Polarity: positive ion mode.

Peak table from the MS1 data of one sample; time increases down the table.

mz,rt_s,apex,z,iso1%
568.470,956,6.6e1,-,-
313.238,956,6.4e1,-,-
394.345,956,6.2e1,-,-
620.605,957,1.1e2,-,-
577.546,957,1.1e2,-,-
525.511,957,9.9e1,-,-
379.308,957,9.4e1,-,-
646.627,957,9.0e1,-,-
499.407,957,8.3e1,-,-
141.986,957,6.9e1,-,-
674.656,957,6.7e1,-,-
490.432,957,6.6e1,-,-
611.516,957,5.6e1,-,-
402.300,957,4.2e1,-,-
503.346,957,4.0e1,-,-
1118.403,957,3.6e1,-,-
424.371,957,1.2e2,-,-
450.394,957,7.0e1,-,-
149.024,957,6.2e1,-,-
690.678,957,5.2e1,-,-
514.422,957,5.0e1,-,-
402.287,957,3.5e1,-,-
535.494,958,1.1e2,-,-
517.435,958,9.8e1,-,-
504.445,958,8.6e1,-,-
511.505,958,7.9e1,-,-
433.354,958,7.6e1,-,-
186.982,958,7.3e1,-,-
395.346,958,3.9e1,-,-
609.501,958,3.8e1,-,-
702.698,958,3.4e1,-,-
366.320,958,9.8e1,-,-
610.632,958,8.4e1,-,-
478.437,958,7.4e1,-,-
541.452,958,6.8e1,-,-
516.432,958,6.4e1,-,-
671.577,958,5.2e1,-,-
790.584,958,4.8e1,-,-
353.290,958,4.8e1,-,-
716.555,958,4.2e1,-,-
458.365,958,3.8e1,-,-
571.477,959,1.1e2,-,-
616.582,959,9.1e1,-,-
509.478,959,8.7e1,-,-
473.378,959,8.0e1,-,-
464.416,959,7.5e1,-,-
627.529,959,7.0e1,-,-
515.435,959,6.7e1,-,-
702.676,959,5.2e1,-,-
663.467,959,4.8e1,-,-
351.277,959,3.6e1,-,-
375.272,959,3.5e1,-,-
112.088,959,3.5e1,-,-
512.420,959,1.2e2,-,-
575.534,959,9.0e1,-,-
436.379,959,8.6e1,-,-
670.587,959,8.0e1,-,-
439.387,959,7.6e1,-,-
467.425,959,7.0e1,-,-
433.351,959,6.9e1,-,-
497.492,959,6.7e1,-,-
471.363,959,5.4e1,-,-
790.604,959,5.1e1,-,-
596.496,959,4.2e1,-,-
589.550,960,8.4e1,-,-
544.481,960,7.3e1,-,-
352.311,960,4.6e1,-,-
556.578,960,3.9e1,-,-
215.131,960,3.0e1,-,-
591.563,960,1.1e2,-,-
616.472,960,9.5e1,-,-
479.425,960,8.4e1,-,-
461.378,960,7.9e1,-,-
533.381,960,7.7e1,-,-
568.467,960,7.0e1,-,-
660.500,960,5.6e1,-,-
353.296,960,5.6e1,-,-
365.294,960,5.3e1,-,-
668.618,960,4.9e1,-,-
513.520,960,3.9e1,-,-
500.520,960,3.4e1,-,-
697.595,960,3.2e1,-,-
380.331,961,8.1e1,1,41
644.599,961,8.0e1,-,-
658.628,961,5.5e1,-,-
631.599,961,4.3e1,-,-
751.523,961,4.3e1,-,-
431.332,961,3.8e1,-,-
610.518,961,3.7e1,-,-
382.337,961,3.5e1,-,-
480.440,961,1.0e2,-,-
422.369,961,8.5e1,-,-
443.338,961,8.4e1,-,-
650.649,961,8.1e1,-,-
626.574,961,7.6e1,-,-
585.485,961,7.3e1,-,-
354.288,961,4.7e1,-,-
688.532,961,4.4e1,-,-
620.615,962,1.1e2,-,-
612.530,962,1.1e2,-,-
477.413,962,1.0e2,-,-
437.372,962,9.7e1,-,-
521.482,962,9.7e1,-,-
626.567,962,9.2e1,-,-
545.480,962,7.5e1,-,-
377.300,962,7.1e1,-,-
516.451,962,6.3e1,-,-
537.505,962,1.2e2,-,-
423.356,962,1.1e2,-,-
543.449,962,1.1e2,-,-
462.396,962,7.6e1,-,-
399.291,962,7.2e1,-,-
540.447,962,6.9e1,-,-
638.654,962,5.8e1,-,-
336.304,962,3.5e1,-,-
335.278,963,1.1e2,-,-
547.497,963,1.1e2,-,-
544.476,963,9.9e1,-,-
634.634,963,9.3e1,-,-
511.492,963,8.9e1,-,-
435.368,963,8.7e1,-,-
453.403,963,8.6e1,-,-
647.599,963,5.8e1,-,-
686.649,963,5.2e1,-,-
393.325,963,4.6e1,-,-
536.167,963,3.4e1,-,-
358.265,963,3.2e1,-,-
512.415,963,1.2e2,-,-
636.641,963,9.5e1,-,-
662.660,963,9.4e1,-,-
559.489,963,8.8e1,-,-
411.364,963,8.4e1,-,-
684.609,963,7.4e1,-,-
672.534,963,7.1e1,-,-
595.593,963,7.0e1,-,-
394.344,963,6.3e1,-,-
397.337,963,6.3e1,-,-
371.284,963,6.1e1,-,-
542.563,963,5.3e1,-,-
682.449,963,4.5e1,-,-
472.374,963,3.6e1,-,-
428.413,963,3.5e1,-,-
351.271,963,3.0e1,-,-
632.608,964,1.1e2,-,-
568.481,964,7.1e1,-,-
484.490,964,6.5e1,-,-
217.108,964,5.6e1,-,-
790.595,964,4.8e1,-,-
402.301,964,4.2e1,-,-
141.961,964,3.4e1,-,-
602.558,964,1.2e2,-,-
494.463,964,1.1e2,-,-
553.548,964,9.6e1,-,-
519.462,964,9.4e1,-,-
501.415,964,7.8e1,-,-
499.407,964,7.5e1,-,-
631.583,964,6.4e1,-,-
595.496,964,6.4e1,-,-
555.564,964,5.5e1,-,-
444.349,964,5.4e1,-,-
689.549,964,5.0e1,-,-
671.577,964,4.7e1,-,-
717.569,964,4.3e1,-,-
760.591,964,3.5e1,-,-
696.655,964,3.0e1,-,-
681.453,965,1.1e2,-,-
475.399,965,9.5e1,-,-
622.634,965,9.3e1,-,-
545.470,965,8.3e1,-,-
516.443,965,7.9e1,-,-
478.430,965,7.3e1,-,-
476.415,965,7.2e1,-,-
533.388,965,7.1e1,-,-
663.476,965,6.1e1,-,-
460.375,965,5.2e1,-,-
686.532,965,4.6e1,-,-
284.914,965,4.3e1,-,-
500.512,965,3.9e1,-,-
456.446,965,3.7e1,-,-
215.124,965,3.4e1,-,-
561.497,966,1.2e2,-,-
558.495,966,9.5e1,-,-
610.619,966,9.3e1,-,-
459.353,966,9.0e1,-,-
409.354,966,6.7e1,-,-
652.582,966,5.1e1,-,-
393.309,966,4.8e1,-,-
744.587,966,4.6e1,-,-
625.641,966,4.3e1,-,-
675.656,966,3.9e1,-,-
674.515,966,3.9e1,-,-
378.304,966,3.4e1,-,-
527.436,966,1.1e2,-,-
557.458,966,7.7e1,-,-
429.324,966,6.7e1,-,-
456.427,966,6.4e1,-,-
419.335,966,5.4e1,-,-
365.288,966,5.4e1,-,-
103.958,966,4.5e1,-,-
581.572,967,1.1e2,-,-
507.463,967,9.9e1,-,-
453.410,967,8.8e1,-,-
585.497,967,7.9e1,-,-
498.501,967,7.9e1,-,-
411.357,967,7.8e1,-,-
517.447,967,7.7e1,-,-
467.424,967,7.4e1,-,-
597.515,967,7.0e1,-,-
394.351,967,6.3e1,-,-
652.672,967,6.2e1,-,-
457.351,967,6.0e1,-,-
470.458,967,5.6e1,-,-
407.341,967,5.6e1,-,-
690.694,967,4.6e1,-,-
579.471,967,4.4e1,-,-
355.287,967,4.4e1,-,-
426.396,967,1.1e2,-,-
518.464,967,1.1e2,-,-
589.542,967,1.0e2,-,-
533.483,967,9.4e1,-,-
505.447,967,8.6e1,-,-
499.398,967,7.9e1,-,-
703.548,967,7.8e1,-,-
513.426,967,7.6e1,-,-
569.586,967,5.3e1,-,-
473.369,968,8.5e1,-,-
379.305,968,7.9e1,-,-
616.480,968,7.9e1,-,-
664.678,968,5.9e1,-,-
651.655,968,5.2e1,-,-
528.547,968,4.7e1,-,-
405.332,968,3.5e1,-,-
322.298,968,3.5e1,-,-
195.122,968,3.0e1,-,-
618.594,968,1.2e2,-,-
591.565,968,9.7e1,-,-
607.588,968,9.7e1,-,-
561.521,968,9.2e1,-,-
512.525,968,7.0e1,-,-
544.486,968,6.9e1,-,-
568.484,968,6.1e1,-,-
575.439,968,6.0e1,-,-
472.374,968,4.4e1,-,-
588.422,968,4.0e1,-,-
631.499,968,4.0e1,-,-
686.197,968,3.1e1,-,-
512.519,969,1.0e2,-,-
549.518,969,9.5e1,-,-
599.502,969,9.2e1,-,-
746.577,969,8.1e1,1,68
409.361,969,6.6e1,-,-
462.393,969,5.9e1,-,-
355.294,969,5.3e1,-,-
678.265,969,3.2e1,-,-
537.515,969,1.1e2,-,-
491.430,969,9.3e1,-,-
648.633,969,9.0e1,-,-
391.294,969,8.3e1,-,-
489.414,969,8.0e1,-,-
377.304,969,6.8e1,-,-
678.684,969,6.1e1,-,-
541.557,969,4.6e1,-,-
579.566,970,1.0e2,-,-
509.482,970,8.5e1,-,-
217.105,970,6.9e1,-,-
583.493,970,6.8e1,-,-
471.363,970,5.7e1,-,-
927.268,970,3.1e1,-,-
557.472,970,8.9e1,-,-
449.378,970,8.3e1,-,-
624.636,970,8.0e1,-,-
367.313,970,5.8e1,-,-
661.541,970,4.9e1,-,-
352.304,970,4.1e1,-,-
402.293,970,3.9e1,-,-
506.460,971,9.6e1,-,-
577.546,971,9.1e1,-,-
436.379,971,9.0e1,-,-
475.392,971,8.9e1,-,-
478.429,971,8.6e1,-,-
481.447,971,7.8e1,-,-
497.478,971,7.2e1,-,-
672.525,971,6.0e1,-,-
660.495,971,5.3e1,-,-
555.583,971,4.7e1,-,-
732.569,971,4.6e1,-,-
688.671,971,4.2e1,-,-
195.126,971,3.0e1,-,-
494.467,971,1.2e2,-,-
521.476,971,1.1e2,-,-
421.352,971,7.6e1,-,-
501.409,971,7.5e1,-,-
516.442,971,7.0e1,-,-
446.343,971,6.3e1,-,-
707.495,971,5.0e1,-,-
389.288,971,4.3e1,-,-
505.451,972,8.1e1,-,-
660.647,972,8.0e1,-,-
490.420,972,7.8e1,-,-
640.591,972,7.5e1,-,-
627.531,972,7.0e1,-,-
412.383,972,6.6e1,-,-
639.552,972,6.1e1,-,-
103.958,972,5.0e1,-,-
456.446,972,4.7e1,-,-
384.356,972,4.6e1,-,-
684.206,972,3.0e1,-,-
335.279,972,1.1e2,-,-
337.325,972,7.4e1,-,-
433.349,972,7.0e1,-,-
368.304,972,5.9e1,-,-
555.571,972,5.5e1,-,-
609.517,972,5.0e1,-,-
382.333,972,4.4e1,-,-
322.294,972,3.9e1,-,-
791.588,972,3.7e1,-,-
583.611,972,3.4e1,-,-
463.395,973,9.4e1,-,-
491.434,973,8.4e1,-,-
411.358,973,8.0e1,-,-
367.308,973,7.9e1,-,-
426.398,973,6.6e1,-,-
577.396,973,5.2e1,-,-
716.553,973,4.4e1,-,-
527.541,973,4.0e1,-,-
243.888,973,3.9e1,-,-
387.280,973,3.8e1,-,-
284.295,973,3.8e1,-,-
452.404,973,1.1e2,-,-
567.559,973,9.7e1,-,-
437.378,973,9.3e1,-,-
539.533,973,8.7e1,-,-
568.473,973,7.7e1,-,-
664.653,973,7.6e1,-,-
569.470,973,7.5e1,-,-
565.455,973,6.3e1,-,-
714.583,973,6.1e1,-,-
291.255,973,5.6e1,-,-
747.572,973,5.1e1,-,-
420.364,973,3.7e1,-,-
587.504,974,1.1e2,-,-
634.625,974,1.1e2,-,-
537.509,974,1.1e2,-,-
447.366,974,1.0e2,-,-
477.420,974,9.7e1,-,-
561.510,974,9.5e1,-,-
479.428,974,9.4e1,-,-
499.399,974,8.7e1,1,50
581.590,974,8.5e1,-,-
559.483,974,8.3e1,-,-
319.301,974,6.4e1,-,-
547.393,974,6.4e1,-,-
668.602,974,5.7e1,-,-
502.435,974,5.5e1,-,-
486.402,974,5.2e1,-,-
678.691,974,4.8e1,-,-
563.525,974,1.2e2,-,-
684.596,974,9.6e1,-,-
656.567,974,9.1e1,-,-
603.565,974,8.1e1,-,-
273.169,974,7.3e1,-,-
354.293,974,5.8e1,-,-
434.369,974,5.4e1,-,-
652.678,974,5.3e1,-,-
142.097,974,3.2e1,-,-
357.261,975,1.2e2,-,-
465.409,975,1.1e2,-,-
557.456,975,1.1e2,-,-
523.495,975,9.4e1,-,-
525.506,975,8.5e1,-,-
397.344,975,6.2e1,-,-
690.676,975,4.9e1,-,-
403.303,975,3.9e1,-,-
251.191,975,3.4e1,-,-
593.577,975,1.1e2,-,-
579.558,975,1.0e2,-,-
618.591,975,1.0e2,-,-
622.626,975,9.6e1,-,-
449.383,975,8.9e1,-,-
640.579,975,8.0e1,-,-
503.433,975,7.8e1,-,-
489.338,975,6.4e1,-,-
698.595,975,5.9e1,-,-
682.605,975,5.6e1,-,-
385.298,975,4.8e1,-,-
584.495,976,1.0e2,-,-
636.633,976,9.0e1,-,-
540.450,976,8.0e1,-,-
729.620,976,4.2e1,-,-
570.599,976,3.4e1,-,-
678.251,976,3.2e1,-,-
686.197,976,3.2e1,-,-
585.502,976,9.0e1,-,-
545.465,976,8.0e1,-,-
457.358,976,6.1e1,-,-
365.290,976,5.4e1,-,-
555.564,976,5.0e1,-,-
444.349,976,4.5e1,-,-
582.592,977,1.2e2,-,-
620.603,977,1.1e2,-,-
